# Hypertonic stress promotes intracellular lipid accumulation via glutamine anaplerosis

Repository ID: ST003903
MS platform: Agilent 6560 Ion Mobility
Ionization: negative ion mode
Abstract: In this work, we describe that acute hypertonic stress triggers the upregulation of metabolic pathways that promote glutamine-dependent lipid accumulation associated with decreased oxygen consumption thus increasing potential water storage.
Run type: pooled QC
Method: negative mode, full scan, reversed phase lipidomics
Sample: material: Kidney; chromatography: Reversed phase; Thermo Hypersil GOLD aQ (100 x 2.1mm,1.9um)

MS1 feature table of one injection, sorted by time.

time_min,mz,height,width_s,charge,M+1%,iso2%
14.97,921.0594,8.8e3,46,-,-,-
14.97,973.0626,8.6e3,11,-,-,-
14.97,949.0620,8.6e3,13,-,-,-
14.97,975.0634,8.1e3,12,-,-,-
14.97,311.0060,8.0e3,9,-,-,-
14.97,985.0672,7.8e3,15,-,-,-
14.99,401.0094,1.4e4,45,-,-,-
14.99,289.0087,1.2e4,6,-,-,-
14.99,537.0232,1.2e4,61,-,-,-
14.99,481.0138,1.1e4,49,-,-,-
14.99,521.0234,1.1e4,49,-,-,-
14.99,845.0525,1.1e4,40,-,-,-
14.99,365.0121,1.0e4,41,-,-,-
14.99,567.0266,1.0e4,45,-,-,-
14.99,785.0490,9.9e3,61,-,-,-
14.99,327.0012,9.5e3,8,-,-,-
15.01,1321.3257,1.7e4,5,1,115,-
15.01,693.0390,1.3e4,54,-,-,-
15.01,467.0173,1.2e4,48,-,-,-
15.01,387.0151,1.2e4,46,-,-,-
15.01,276.9972,1.1e4,22,-,-,-
15.01,345.0069,1.1e4,52,-,-,-
15.01,539.0254,1.1e4,48,-,-,-
15.01,353.0081,1.1e4,28,-,-,-
15.01,371.0107,1.1e4,24,-,-,-
15.01,535.0242,1.0e4,51,-,-,-
15.01,475.0196,1.0e4,58,-,-,-
15.01,917.8209,1.0e4,31,-,-,-
15.01,407.0102,9.8e3,38,-,-,-
15.01,425.0125,9.6e3,25,-,-,-
15.01,813.0505,9.4e3,52,-,-,-
15.01,507.0218,9.3e3,39,-,-,-
15.01,231.0036,9.1e3,13,-,-,-
15.02,936.6681,2.2e4,10,1,54,-
15.02,330.9999,1.2e4,50,-,-,-
15.02,313.0075,1.2e4,16,-,-,-
15.02,359.0037,1.2e4,45,-,-,-
15.02,793.0485,1.1e4,43,-,-,-
15.02,833.0508,1.0e4,12,-,-,-
15.02,321.0078,1.0e4,23,-,-,-
15.02,247.0006,9.8e3,21,-,-,-
15.02,393.0099,9.8e3,46,-,-,-
15.02,264.9910,9.6e3,13,-,-,-
15.02,263.0043,9.5e3,9,-,-,-
15.02,329.0043,9.3e3,40,-,-,-
15.02,971.0629,8.8e3,22,-,-,-
15.02,957.0628,8.6e3,15,-,-,-
15.02,937.0617,8.4e3,26,-,-,-
15.04,280.9959,1.4e4,23,-,-,-
15.04,547.0194,1.2e4,16,-,-,-
15.04,417.0138,1.1e4,52,-,-,-
15.04,471.0171,1.1e4,52,-,-,-
15.04,299.0017,1.1e4,29,-,-,-
15.04,343.0056,1.0e4,18,-,-,-
15.04,757.0451,1.0e4,21,-,-,-
15.04,489.0192,1.0e4,39,-,-,-
15.04,297.0018,1.0e4,23,-,-,-
15.04,349.0055,1.0e4,22,-,-,-
15.04,273.0139,1.0e4,9,-,-,-
15.04,897.0573,9.3e3,26,-,-,-
15.04,283.0046,8.7e3,18,-,-,-
15.04,266.9996,8.3e3,9,-,-,-
15.06,805.5832,2.1e4,13,-,-,-
15.06,242.9913,1.2e4,7,-,-,-
15.06,230.9872,1.2e4,19,-,-,-
15.06,317.0039,1.1e4,14,-,-,-
15.06,375.0058,1.0e4,55,-,-,-
15.06,192.9913,1.0e4,40,-,-,-
15.07,770.6065,2.3e4,15,-,-,-
15.07,204.9909,1.3e4,46,-,-,-
15.07,254.9873,1.2e4,25,-,-,-
15.07,461.0185,1.0e4,47,-,-,-
15.09,286.9984,1.4e4,44,-,-,-
15.09,367.0094,1.0e4,45,-,-,-
15.09,429.0156,1.0e4,49,-,-,-
15.09,425.0110,9.0e3,7,-,-,-
15.09,796.6204,8.1e3,10,-,-,-
15.11,809.6082,1.2e4,10,-,-,-
15.12,1566.2385,2.2e4,9,1,93,53
15.12,836.6235,1.2e4,18,-,-,-
15.12,771.6106,1.1e4,7,-,-,-
15.14,1618.2736,2.4e4,8,1,103,57
15.14,676.6251,2.3e4,7,1,66,-
15.14,624.5930,1.5e4,5,-,-,-
15.14,954.6383,1.1e4,19,1,69,-
15.16,1660.2918,1.6e4,10,1,90,59
15.16,889.8282,1.3e4,129,1,61,-
15.17,1634.2914,2.3e4,10,-,-,-
15.17,1635.2750,1.8e4,10,1,54,-
15.17,691.6895,1.7e4,13,1,48,-
15.21,928.6272,2.2e4,16,1,59,-
15.21,874.6660,2.1e4,8,-,-,-
15.21,1579.2675,1.1e4,8,1,99,-
15.21,896.6748,9.7e3,15,-,-,-
15.21,993.6494,8.8e3,14,-,-,-
15.22,861.7865,1.9e4,65,1,55,-
15.24,1647.3200,2.4e4,11,1,85,47
15.24,728.6407,1.9e4,6,1,50,-
15.24,812.6175,1.6e4,11,1,54,-
15.24,977.8599,7.9e3,18,-,-,-
15.26,848.6504,2.5e4,17,1,54,-
15.26,771.6369,2.2e4,14,1,55,-
15.27,773.7383,1.8e4,22,1,56,-
15.27,786.6051,1.4e4,6,-,-,-
15.27,817.7677,1.1e4,32,-,-,-
15.27,215.0924,8.3e3,16,-,-,-
15.29,535.5454,1.4e4,26,-,-,-
15.29,1556.2333,8.4e3,6,1,107,-
15.30,1595.2790,1.7e4,9,1,97,64
15.30,1530.2165,9.8e3,5,1,101,-
15.30,731.5787,8.3e3,5,-,-,-
15.32,850.6028,1.8e4,8,1,56,-
15.34,682.5916,1.7e4,8,-,-,-
15.34,1404.2085,1.7e4,6,1,93,-
15.34,1189.7656,1.2e4,26,-,-,-
15.34,1505.2934,1.0e4,5,1,89,-
15.34,864.8005,8.4e3,11,-,-,-
15.34,935.8270,8.2e3,16,-,-,-
15.35,709.6104,2.1e4,9,1,61,-
15.35,863.7854,1.4e4,89,-,-,-
15.37,683.5943,2.5e4,8,1,61,-
15.37,1479.2779,1.4e4,5,1,104,-
15.37,129.0188,9.8e3,9,-,-,-
15.37,806.7470,9.2e3,17,-,-,-
15.37,963.8561,8.0e3,20,-,-,-
15.39,810.6359,2.2e4,14,1,54,-
15.39,718.6346,1.8e4,10,1,64,-
15.39,1406.2216,1.6e4,7,1,77,-
15.39,656.5752,1.6e4,6,-,-,-
15.39,1380.2053,1.3e4,4,-,-,-
15.39,305.0208,8.3e3,8,-,-,-
15.39,285.2067,8.1e3,17,-,-,-
15.40,1572.2759,2.1e4,13,1,50,-
15.40,1546.2610,1.4e4,11,-,-,-
15.40,244.9864,1.2e4,10,-,-,-
15.40,1598.2904,8.8e3,4,-,-,-
15.42,869.6698,2.0e4,8,-,-,-
15.42,852.6144,1.7e4,8,-,-,-
15.42,1395.3432,1.6e4,4,1,132,-
15.42,419.0111,9.7e3,15,-,-,-
15.42,254.9883,8.8e3,10,-,-,-
15.42,223.0253,8.7e3,4,-,-,-
15.45,286.9985,1.3e4,14,-,-,-
15.47,715.6964,1.3e4,10,-,-,-
15.47,347.0060,8.1e3,8,-,-,-
15.49,789.7628,2.2e4,14,1,52,-
15.50,703.6946,1.2e4,23,-,-,-
15.50,801.0495,1.1e4,19,-,-,-
15.50,593.5834,9.0e3,26,-,-,-
15.52,735.7115,9.6e3,4,-,-,-
15.52,774.5612,9.0e3,8,-,-,-
15.52,810.5281,8.8e3,33,-,-,-
15.54,549.5597,1.3e4,24,-,-,-
15.54,264.9953,1.3e4,8,-,-,-
15.54,882.7028,1.2e4,5,-,-,-
15.54,327.0017,9.5e3,8,-,-,-
15.55,242.9878,1.1e4,5,-,-,-
15.55,894.6242,1.1e4,5,-,-,-
15.55,266.9997,9.6e3,13,-,-,-
15.57,719.7146,2.1e4,18,-,-,-
15.57,330.9981,1.6e4,46,-,-,-
15.57,555.0257,1.0e4,76,-,-,-
15.57,961.8628,8.6e3,11,-,-,-
15.57,259.1182,8.4e3,11,-,-,-
15.57,607.5664,8.0e3,6,-,-,-
15.59,819.7758,2.3e4,9,1,53,-
15.59,868.6081,2.1e4,13,1,60,-
15.59,669.6229,1.7e4,5,-,-,-
15.59,471.0166,1.3e4,32,-,-,-
15.59,796.6225,1.2e4,7,-,-,-
15.59,349.0060,1.1e4,25,-,-,-
15.59,797.6213,9.7e3,11,-,-,-
15.59,607.6006,9.4e3,30,-,-,-
15.60,805.7624,2.4e4,27,1,60,-
15.60,849.7825,1.2e4,64,-,-,-
15.60,993.0641,9.0e3,33,-,-,-
15.62,321.0082,1.2e4,31,-,-,-
15.62,1002.7517,8.9e3,5,-,-,-
15.62,947.8527,8.7e3,34,-,-,-
15.62,762.5645,8.6e3,13,-,-,-
15.64,830.5970,1.5e4,58,-,-,-
15.65,706.6379,2.1e4,9,1,54,-
15.65,997.0657,8.8e3,34,-,-,-
15.65,1011.7585,8.8e3,12,-,-,-
15.65,285.2067,8.6e3,19,-,-,-
15.67,731.0403,1.3e4,91,-,-,-
15.67,817.5941,1.2e4,23,-,-,-
15.67,861.0539,1.1e4,34,-,-,-
15.67,489.0210,1.1e4,29,-,-,-
15.67,798.6316,9.6e3,5,-,-,-
15.69,731.7268,1.8e4,12,-,-,-
15.70,387.0159,1.4e4,26,-,-,-
15.70,439.0139,1.1e4,27,-,-,-
15.72,264.9907,1.0e4,6,-,-,-
15.72,1051.0697,8.1e3,5,-,-,-
15.72,1071.0726,7.8e3,8,-,-,-
15.74,772.6234,2.1e4,14,1,44,-
15.75,845.7929,2.5e4,32,1,60,-
15.75,806.6213,1.2e4,24,-,-,-
15.75,901.6686,1.2e4,14,-,-,-
